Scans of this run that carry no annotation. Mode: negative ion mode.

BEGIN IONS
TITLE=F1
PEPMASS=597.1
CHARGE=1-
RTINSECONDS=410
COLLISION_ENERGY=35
577.4 11
463.0 44
462.0 44
422.9 29
421.9 50
420.9 196
405.8 14
404.9 999
404.0 55
402.9 93
190.9 11
END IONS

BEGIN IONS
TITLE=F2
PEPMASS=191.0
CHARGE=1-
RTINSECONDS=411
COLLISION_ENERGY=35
173.9 20
172.9 264
130.8 14
128.9 16
111.9 48
110.9 999
86.9 11
END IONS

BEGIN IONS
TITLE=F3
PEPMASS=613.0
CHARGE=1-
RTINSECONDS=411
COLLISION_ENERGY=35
482.6 17
478.9 11
421.9 68
420.9 999
402.8 19
END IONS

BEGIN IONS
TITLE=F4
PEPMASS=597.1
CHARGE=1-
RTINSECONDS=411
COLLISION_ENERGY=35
576.8 13
496.9 12
463.0 130
462.1 51
461.0 33
458.9 24
423.1 42
422.1 40
420.9 243
416.3 21
405.9 16
404.9 999
403.0 114
END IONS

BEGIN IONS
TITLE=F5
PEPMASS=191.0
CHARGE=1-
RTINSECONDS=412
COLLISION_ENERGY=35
173.9 14
172.8 248
129.0 30
112.0 57
110.9 999
END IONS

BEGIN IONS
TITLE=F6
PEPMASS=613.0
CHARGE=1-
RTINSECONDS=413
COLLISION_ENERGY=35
482.7 24
478.6 21
477.5 11
422.0 61
420.9 999
402.9 13
END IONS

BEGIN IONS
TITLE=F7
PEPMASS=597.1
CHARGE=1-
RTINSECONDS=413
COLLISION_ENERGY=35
576.8 25
552.2 10
550.7 18
535.7 15
496.8 18
466.8 24
463.8 41
462.8 147
461.6 48
460.9 13
459.0 13
423.0 38
422.0 83
420.9 304
406.1 22
404.9 999
402.9 135
END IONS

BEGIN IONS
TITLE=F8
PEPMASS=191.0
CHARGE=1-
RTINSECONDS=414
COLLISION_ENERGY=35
174.0 22
172.9 270
130.9 12
129.0 24
111.9 59
110.9 999
END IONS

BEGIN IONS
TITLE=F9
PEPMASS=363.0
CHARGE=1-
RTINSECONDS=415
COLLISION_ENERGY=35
344.9 55
258.9 88
192.0 31
191.0 999
133.0 12
110.9 35
END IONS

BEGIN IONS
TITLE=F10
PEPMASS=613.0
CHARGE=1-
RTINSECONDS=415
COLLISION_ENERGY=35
482.8 35
479.7 12
478.8 15
477.8 20
476.9 18
421.9 66
420.8 999
402.9 12
END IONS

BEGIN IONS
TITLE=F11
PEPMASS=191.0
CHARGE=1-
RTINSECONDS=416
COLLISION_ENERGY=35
173.9 21
172.9 271
128.9 23
112.0 47
110.9 999
END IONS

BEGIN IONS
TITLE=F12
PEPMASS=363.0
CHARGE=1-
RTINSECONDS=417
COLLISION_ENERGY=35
344.9 54
258.9 93
191.9 27
190.9 999
132.9 12
110.9 29
END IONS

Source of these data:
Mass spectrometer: Thermo Scientific LTQ FT
Accession: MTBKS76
